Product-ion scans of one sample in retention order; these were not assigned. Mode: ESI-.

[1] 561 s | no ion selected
Big peaks: 550.4775 564.4918 565.4602. Mid-size peaks: 551.6824. Small peaks: 566.5000 573.6667.

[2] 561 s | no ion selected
Big peaks: 564.4498. Mid-size peaks: 537.2671 542.4190 550.4186 551.6545 565.3663 571.3359. Small peaks: 539.1667 540.5000 543.5000 635.3336 646.6516.

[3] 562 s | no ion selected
Big peaks: 550.4094 564.3622. Mid-size peaks: 551.5612. Small peaks: 580.4167.

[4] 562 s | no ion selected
Big peaks: 550.4068 564.4048. Mid-size peaks: 565.6799 578.5858. Small peaks: 583.2552 646.7704.

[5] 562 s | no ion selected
Big peaks: 564.4886. Mid-size peaks: 550.4882 551.4901. Small peaks: 552.1518 565.5937 592.8333.

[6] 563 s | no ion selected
Big peaks: 550.4393 564.4528 565.5541. Mid-size peaks: 580.0168 594.5000 641.3333 644.7503. Small peaks: 551.6118 646.4167.

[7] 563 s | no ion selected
Big peaks: 550.4649 564.5031. Mid-size peaks: 565.5223 660.8333. Small peaks: 551.7281 560.3346 646.5838.

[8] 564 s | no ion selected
Big peaks: 550.4988 551.4534 564.4185. Mid-size peaks: 565.3876 566.5778 580.3347 621.5875 623.3339 646.4368 647.7285 648.7814. Small peaks: 581.3342.

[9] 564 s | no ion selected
Big peaks: 550.4402 564.4530. Mid-size peaks: 551.3443 565.3849 566.6257 579.2886 646.5042 659.5010. Small peaks: 648.2537 690.5833.

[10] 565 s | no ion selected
Big peaks: 550.4508. Mid-size peaks: 551.5191 552.7491 561.4169 564.5178. Small peaks: 511.3373 565.4873 566.4172 646.8353 647.6357 657.7515.

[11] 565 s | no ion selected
Big peaks: 564.5085. Mid-size peaks: 550.6001 594.5192 657.4177. Small peaks: 646.5000 661.5000.

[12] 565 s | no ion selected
Big peaks: 550.4167 564.4158. Mid-size peaks: 551.4498 578.2504 638.6667. Small peaks: 565.4397 566.8287 622.6667 646.5891.

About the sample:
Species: Mus musculus
Acquired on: TSQ Altis
Run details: treatment: control diet (OpenStandard Diet); material: cerebrum (brain); chromatography: None (Direct infusion); sample source: Cerebrum
Study: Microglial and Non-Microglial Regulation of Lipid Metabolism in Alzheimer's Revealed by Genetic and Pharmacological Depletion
